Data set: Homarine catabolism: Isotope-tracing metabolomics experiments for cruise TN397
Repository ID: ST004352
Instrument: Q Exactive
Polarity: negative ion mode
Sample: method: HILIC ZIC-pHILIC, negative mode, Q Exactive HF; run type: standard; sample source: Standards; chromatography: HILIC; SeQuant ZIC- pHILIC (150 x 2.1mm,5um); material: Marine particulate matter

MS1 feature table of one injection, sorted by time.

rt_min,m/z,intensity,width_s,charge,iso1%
0.93,178.0729,4.0e4,7,-,-
0.93,205.0728,3.9e4,17,-,-
0.94,61.0040,8.4e4,14,-,-
0.94,157.0114,4.6e4,8,-,-
0.96,202.0732,1.4e5,6,-,-
0.96,185.0827,1.3e5,10,-,-
0.96,149.0825,9.1e4,6,-,-
0.96,110.0237,8.8e4,14,-,-
0.96,169.0512,7.9e4,12,-,-
0.96,112.0394,6.6e4,36,-,-
0.96,230.1047,5.7e4,9,-,-
0.96,105.9823,5.6e4,10,-,-
0.96,248.7663,5.2e4,10,-,-
0.96,211.9121,5.1e4,6,-,-
0.96,139.0617,4.7e4,6,-,-
0.96,201.0889,4.7e4,8,-,-
0.96,237.0891,4.5e4,6,-,-
0.96,107.0604,4.4e4,6,-,-
0.96,147.0556,4.4e4,6,-,-
0.96,243.0999,4.2e4,8,-,-
0.97,117.0195,1.1e5,8,-,-
0.97,94.0035,7.5e4,6,-,-
0.97,199.0735,7.3e4,8,-,-
0.97,85.0032,4.4e4,8,-,-
0.97,189.0890,4.0e4,9,-,-
0.97,141.0296,4.0e4,6,-,-
0.97,168.0772,3.7e4,7,-,-
0.99,61.0368,8.2e4,13,-,-
1.00,124.0588,3.6e4,17,-,-
1.05,117.0910,6.5e4,34,-,-
1.05,199.0620,4.1e4,6,-,-
1.08,311.1692,4.7e4,16,-,-
1.08,107.0604,4.4e4,6,-,-
1.08,123.0302,4.2e4,10,-,-
1.09,170.0465,4.7e4,11,-,-
1.11,86.0236,3.8e5,133,-,-
1.11,104.0243,1.8e5,9,-,-
1.11,117.0197,9.9e4,5,-,-
1.11,159.0305,5.6e4,27,-,-
1.11,137.0711,4.6e4,8,-,-
1.12,157.0513,5.1e5,9,1,7
1.12,96.0556,3.6e5,22,-,-
1.12,108.0557,3.5e5,10,-,-
1.12,76.9869,2.8e5,10,-,-
1.12,144.0559,2.7e5,12,-,-
1.12,69.0082,2.6e5,23,-,-
1.12,116.0244,2.6e5,7,-,-
1.12,177.0776,2.5e5,12,-,-
1.12,172.0622,2.3e5,9,-,-
1.12,198.0782,2.2e5,8,-,-
1.12,149.0460,2.2e5,9,-,-
1.12,135.0555,2.0e5,6,-,-
1.12,123.0667,1.9e5,13,-,-
1.12,174.0779,1.6e5,9,-,-
1.12,148.0621,1.6e5,8,-,-
1.12,200.0938,1.4e5,7,-,-
1.12,184.0624,1.3e5,6,-,-
1.12,158.0716,1.1e5,5,-,-
1.12,225.0892,1.1e5,11,-,-
1.12,115.0291,1.1e5,16,-,-
1.12,196.0625,1.1e5,14,-,-
1.12,137.0460,1.0e5,9,-,-
1.12,146.0464,1.0e5,8,-,-
1.12,112.0506,9.4e4,8,-,-
1.12,151.0505,8.9e4,6,-,-
1.12,228.0889,8.9e4,20,-,-
1.12,119.0353,8.8e4,17,-,-
1.12,203.0934,7.7e4,17,-,-
1.12,96.0193,7.3e4,7,-,-
1.12,149.0825,7.0e4,12,-,-
1.12,191.0570,7.0e4,9,-,-
1.12,237.0893,7.0e4,6,-,-
1.12,154.0614,6.6e4,18,-,-
1.12,80.0242,6.5e4,21,-,-
1.12,178.0616,6.3e4,26,-,-
1.12,110.0713,6.3e4,49,-,-
1.12,201.0890,5.9e4,20,-,-
1.12,227.1049,5.4e4,7,-,-
1.12,180.0773,5.0e4,13,-,-
1.12,149.0713,4.7e4,5,-,-
1.12,114.0551,4.5e4,10,-,-
1.12,108.0323,4.4e4,10,-,-
1.12,176.0572,4.2e4,6,-,-
1.12,182.0467,3.7e4,6,-,-
1.12,125.0458,3.6e4,6,-,-
1.14,213.0892,1.2e5,17,-,-
1.14,199.0735,6.6e4,20,-,-
1.14,99.0553,5.7e4,56,-,-
1.15,170.9963,5.8e4,30,-,-
1.15,126.0663,4.7e4,19,-,-
1.15,223.0736,4.4e4,6,-,-
1.15,152.0822,3.9e4,15,-,-
1.17,243.1000,4.4e4,17,-,-
1.17,200.0574,4.2e4,10,-,-
1.19,146.0545,6.4e4,23,-,-
1.19,132.0194,4.8e4,22,-,-
1.19,115.0030,4.5e4,18,-,-
1.19,116.0343,4.3e4,17,-,-
1.20,61.0016,3.4e5,3,-,-
1.20,114.9351,6.8e4,14,-,-
